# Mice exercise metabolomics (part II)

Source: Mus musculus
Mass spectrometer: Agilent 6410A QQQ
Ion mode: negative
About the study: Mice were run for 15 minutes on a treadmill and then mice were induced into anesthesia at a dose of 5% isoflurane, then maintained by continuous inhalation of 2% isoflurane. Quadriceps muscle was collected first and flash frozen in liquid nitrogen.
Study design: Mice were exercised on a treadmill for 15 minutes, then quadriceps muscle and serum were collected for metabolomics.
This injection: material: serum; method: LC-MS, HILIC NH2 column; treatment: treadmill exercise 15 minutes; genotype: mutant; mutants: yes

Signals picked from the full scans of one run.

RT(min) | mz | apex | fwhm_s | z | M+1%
2.58 | 758.511 | 2.6e3 | 4 | 1 | 55
2.58 | 807.551 | 1.9e3 | 6 | - | -
2.58 | 849.505 | 1.1e3 | 8 | - | -
2.58 | 277.059 | 9.9e2 | 10 | - | -
2.58 | 303.232 | 8.4e2 | 10 | - | -
2.60 | 720.498 | 3.5e3 | 7 | - | -
2.60 | 712.503 | 1.3e3 | 8 | - | -
2.60 | 241.083 | 1.2e3 | 11 | - | -
2.60 | 329.246 | 1.2e3 | 5 | - | -
2.60 | 134.048 | 1.1e3 | 10 | - | -
2.60 | 672.498 | 8.5e2 | 7 | - | -
2.60 | 756.553 | 8.1e2 | 8 | - | -
2.62 | 688.493 | 2.0e3 | 7 | - | -
2.62 | 690.509 | 1.2e3 | 7 | 1 | 46
2.62 | 674.508 | 8.8e2 | 7 | - | -
2.63 | 850.524 | 9.6e2 | 10 | - | -
2.63 | 846.615 | 9.5e2 | 6 | - | -
2.68 | 494.971 | 9.7e2 | 17 | - | -
2.70 | 530.302 | 3.0e3 | 16 | - | -
2.72 | 556.321 | 1.5e3 | 17 | 1 | 44
2.72 | 604.304 | 8.1e2 | 24 | - | -
2.73 | 558.329 | 9.1e2 | 25 | - | -
2.75 | 172.958 | 2.8e3 | 63 | - | -
2.75 | 112.052 | 2.5e3 | 26 | - | -
2.75 | 844.568 | 1.5e3 | 7 | - | -
2.75 | 794.947 | 1.1e3 | 20 | - | -
2.77 | 698.507 | 8.0e2 | 15 | - | -
2.78 | 848.523 | 1.4e3 | 8 | - | -
2.78 | 498.930 | 8.1e2 | 5 | - | -
2.80 | 765.588 | 3.6e3 | 4 | - | -
2.80 | 777.571 | 3.0e3 | 9 | 1 | 62
2.80 | 787.529 | 2.7e3 | 15 | - | -
2.80 | 235.181 | 2.2e3 | 29 | - | -
2.80 | 669.461 | 1.5e3 | 10 | 1 | 36
2.80 | 804.549 | 1.0e3 | 14 | - | -
2.80 | 653.470 | 1.0e3 | 7 | - | -
2.80 | 744.950 | 1.0e3 | 16 | - | -
2.82 | 867.541 | 3.4e3 | 8 | 1 | 56
2.82 | 843.547 | 2.7e3 | 23 | - | -
2.82 | 727.534 | 2.1e3 | 9 | - | -
2.82 | 236.181 | 9.8e2 | 12 | - | -
2.82 | 733.497 | 8.0e2 | 8 | - | -
2.83 | 701.516 | 3.4e3 | 9 | 1 | 45
2.83 | 699.500 | 2.5e3 | 7 | - | -
2.83 | 725.519 | 1.9e3 | 8 | - | -
2.83 | 815.572 | 1.6e3 | 8 | - | -
2.83 | 154.948 | 1.6e3 | 59 | - | -
2.83 | 759.551 | 1.2e3 | 13 | - | -
2.83 | 263.048 | 1.1e3 | 20 | - | -
2.83 | 828.591 | 1.0e3 | 8 | - | -
2.83 | 870.558 | 9.9e2 | 25 | 1 | 68
2.83 | 735.563 | 9.2e2 | 9 | - | -
2.83 | 807.615 | 9.0e2 | 11 | - | -
2.83 | 799.573 | 8.9e2 | 8 | 1 | 76
2.83 | 814.555 | 8.8e2 | 20 | - | -
2.85 | 779.600 | 3.4e3 | 12 | 1 | 50
2.85 | 862.578 | 1.6e3 | 11 | - | -
2.85 | 681.530 | 1.4e3 | 11 | - | -
2.85 | 694.955 | 1.3e3 | 9 | - | -
2.85 | 837.540 | 1.1e3 | 9 | - | -
2.85 | 803.592 | 1.1e3 | 11 | - | -
2.85 | 263.052 | 1.0e3 | 18 | - | -
2.85 | 130.993 | 8.0e2 | 15 | - | -
2.87 | 709.561 | 2.8e3 | 11 | 1 | 53
2.87 | 675.495 | 1.9e3 | 8 | 1 | 49
2.87 | 844.554 | 1.7e3 | 15 | 1 | 70
2.87 | 861.584 | 1.4e3 | 8 | - | -
2.87 | 753.577 | 1.2e3 | 7 | 1 | 46
2.87 | 802.570 | 1.0e3 | 27 | - | -
2.87 | 209.070 | 9.2e2 | 28 | - | -
2.87 | 388.822 | 9.0e2 | 35 | - | -
2.87 | 685.480 | 9.0e2 | 9 | - | -
2.87 | 805.585 | 8.5e2 | 10 | - | -
2.88 | 795.539 | 2.8e3 | 7 | - | -
2.88 | 208.073 | 2.3e3 | 32 | - | -
2.88 | 644.960 | 1.2e3 | 50 | - | -
2.88 | 667.518 | 9.5e2 | 11 | - | -
2.88 | 798.557 | 8.1e2 | 8 | - | -
2.90 | 695.544 | 1.6e3 | 11 | - | -
2.90 | 594.961 | 1.5e3 | 14 | - | -
2.90 | 530.969 | 9.3e2 | 11 | 3 | 71
2.90 | 781.584 | 9.2e2 | 6 | - | -
2.90 | 284.266 | 9.2e2 | 12 | - | -
2.90 | 286.103 | 7.9e2 | 35 | - | -
2.90 | 813.557 | 7.8e2 | 12 | - | -
2.92 | 865.573 | 2.7e3 | 31 | - | -
2.92 | 760.522 | 1.7e3 | 11 | - | -
2.92 | 815.562 | 1.1e3 | 10 | - | -
2.92 | 213.127 | 1.1e3 | 25 | - | -
2.92 | 271.087 | 9.1e2 | 51 | - | -
2.92 | 653.492 | 8.4e2 | 11 | - | -
2.93 | 130.995 | 1.2e3 | 6 | - | -
2.93 | 529.311 | 7.9e2 | 4 | - | -
2.95 | 528.304 | 1.3e3 | 9 | - | -
2.95 | 848.510 | 1.2e3 | 10 | - | -
2.95 | 151.060 | 9.8e2 | 22 | - | -
2.97 | 229.049 | 1.6e3 | 37 | - | -
2.97 | 538.267 | 1.5e3 | 9 | - | -
2.97 | 598.213 | 1.2e3 | 7 | 1 | 43
2.97 | 574.448 | 1.0e3 | 8 | - | -
2.97 | 225.084 | 8.6e2 | 12 | - | -
2.98 | 582.237 | 3.2e3 | 8 | 1 | 29
2.98 | 327.234 | 2.5e3 | 7 | - | -
2.98 | 280.043 | 1.8e3 | 15 | - | -
2.98 | 263.117 | 1.6e3 | 33 | - | -
2.98 | 801.568 | 1.6e3 | 14 | - | -
2.98 | 867.562 | 1.5e3 | 29 | - | -
2.98 | 258.074 | 1.2e3 | 14 | - | -
2.98 | 544.966 | 1.1e3 | 12 | - | -
2.98 | 667.506 | 8.4e2 | 11 | - | -
3.00 | 797.543 | 2.9e3 | 15 | 1 | 48
3.00 | 715.499 | 2.5e3 | 10 | 1 | 63
3.00 | 862.607 | 1.5e3 | 13 | 1 | 76
3.00 | 244.067 | 1.2e3 | 31 | - | -
3.00 | 199.805 | 1.1e3 | 23 | - | -
3.00 | 806.989 | 8.7e2 | 129 | - | -
3.00 | 480.970 | 8.0e2 | 42 | - | -
3.02 | 799.553 | 1.8e3 | 12 | 1 | 58
3.02 | 223.085 | 8.7e2 | 41 | - | -
3.02 | 876.622 | 8.5e2 | 8 | - | -
3.03 | 476.279 | 3.6e3 | 11 | 1 | 38
3.03 | 777.556 | 2.7e3 | 14 | 1 | 40
3.03 | 321.211 | 2.6e3 | 8 | - | -
3.03 | 466.307 | 2.5e3 | 8 | 1 | 23
3.03 | 886.608 | 1.6e3 | 8 | 1 | 75
3.03 | 510.234 | 1.1e3 | 12 | - | -
3.03 | 222.098 | 1.1e3 | 16 | - | -
3.03 | 395.255 | 1.1e3 | 11 | - | -
3.03 | 825.587 | 1.0e3 | 14 | - | -
3.05 | 351.221 | 9.6e2 | 9 | - | -
3.05 | 467.307 | 9.2e2 | 8 | - | -
3.07 | 193.066 | 3.4e3 | 10 | - | -
3.07 | 227.201 | 1.5e3 | 44 | - | -
3.07 | 494.971 | 1.1e3 | 28 | - | -
3.07 | 430.974 | 1.1e3 | 41 | - | -
3.08 | 761.533 | 3.3e3 | 8 | - | -
3.08 | 381.240 | 2.4e3 | 9 | 1 | 23
3.08 | 759.522 | 1.2e3 | 10 | - | -
3.08 | 144.066 | 8.0e2 | 22 | - | -
3.10 | 337.206 | 2.3e3 | 8 | - | -
3.10 | 906.632 | 2.1e3 | 12 | 1 | 58
3.10 | 287.161 | 1.8e3 | 26 | - | -
3.10 | 141.018 | 1.6e3 | 80 | - | -
3.10 | 241.218 | 1.0e3 | 45 | - | -
3.10 | 694.955 | 9.7e2 | 41 | - | -
3.10 | 831.500 | 8.6e2 | 11 | - | -
3.12 | 307.194 | 2.2e3 | 10 | - | -
3.12 | 733.502 | 2.1e3 | 10 | 1 | 48
3.12 | 743.494 | 2.0e3 | 11 | 1 | 54
3.12 | 807.492 | 1.9e3 | 7 | - | -
3.12 | 180.991 | 1.4e3 | 37 | - | -
3.12 | 444.973 | 1.2e3 | 22 | - | -
3.12 | 904.621 | 1.1e3 | 9 | - | -
3.12 | 163.062 | 1.0e3 | 29 | - | -
3.13 | 367.225 | 1.9e3 | 14 | - | -
3.13 | 735.520 | 1.0e3 | 9 | - | -
3.13 | 281.251 | 1.0e3 | 5 | - | -
3.15 | 323.190 | 2.1e3 | 10 | - | -
3.15 | 878.603 | 1.9e3 | 10 | 1 | 59
3.15 | 380.978 | 1.1e3 | 15 | - | -
3.15 | 760.517 | 1.1e3 | 15 | - | -
3.15 | 411.243 | 8.8e2 | 10 | - | -
3.15 | 368.978 | 8.1e2 | 7 | - | -
3.17 | 395.391 | 1.3e3 | 11 | - | -
3.17 | 453.393 | 1.0e3 | 9 | - | -
3.18 | 693.473 | 2.9e3 | 11 | 1 | 44
3.18 | 537.249 | 1.0e3 | 6 | - | -
3.18 | 544.967 | 9.6e2 | 34 | - | -
3.18 | 717.486 | 9.4e2 | 9 | - | -
3.18 | 707.484 | 7.8e2 | 14 | 1 | 48
3.20 | 768.536 | 1.2e3 | 26 | - | -
3.20 | 151.062 | 9.5e2 | 12 | - | -
3.20 | 822.539 | 9.3e2 | 16 | - | -
3.20 | 263.055 | 9.1e2 | 17 | - | -
3.22 | 280.043 | 2.3e3 | 12 | - | -
3.22 | 397.226 | 2.2e3 | 9 | 1 | 23
3.22 | 349.206 | 1.9e3 | 10 | 1 | 25
3.22 | 230.988 | 1.8e3 | 27 | - | -
3.22 | 441.249 | 1.2e3 | 9 | - | -
3.22 | 394.974 | 1.1e3 | 19 | - | -
3.22 | 435.208 | 9.4e2 | 14 | - | -
3.22 | 850.552 | 9.1e2 | 16 | 1 | 85
3.23 | 793.542 | 1.7e3 | 16 | - | -
3.23 | 383.356 | 1.3e3 | 8 | - | -
3.23 | 381.375 | 1.1e3 | 9 | - | -
3.23 | 439.374 | 1.0e3 | 10 | - | -
3.23 | 583.269 | 9.9e2 | 9 | - | -
3.23 | 219.046 | 8.5e2 | 9 | - | -
3.23 | 272.057 | 8.5e2 | 5 | - | -
3.23 | 485.280 | 8.2e2 | 10 | - | -
3.23 | 462.303 | 8.0e2 | 11 | - | -
3.25 | 383.351 | 1.3e3 | 9 | - | -
3.25 | 250.144 | 1.1e3 | 7 | - | -
3.25 | 282.037 | 8.2e2 | 23 | - | -
3.25 | 540.276 | 8.2e2 | 16 | - | -
3.27 | 367.358 | 2.9e3 | 11 | 1 | 26
3.27 | 195.811 | 1.8e3 | 49 | - | -
3.27 | 796.545 | 1.0e3 | 16 | - | -
3.28 | 197.809 | 2.3e3 | 37 | - | -
3.28 | 330.978 | 1.5e3 | 22 | - | -
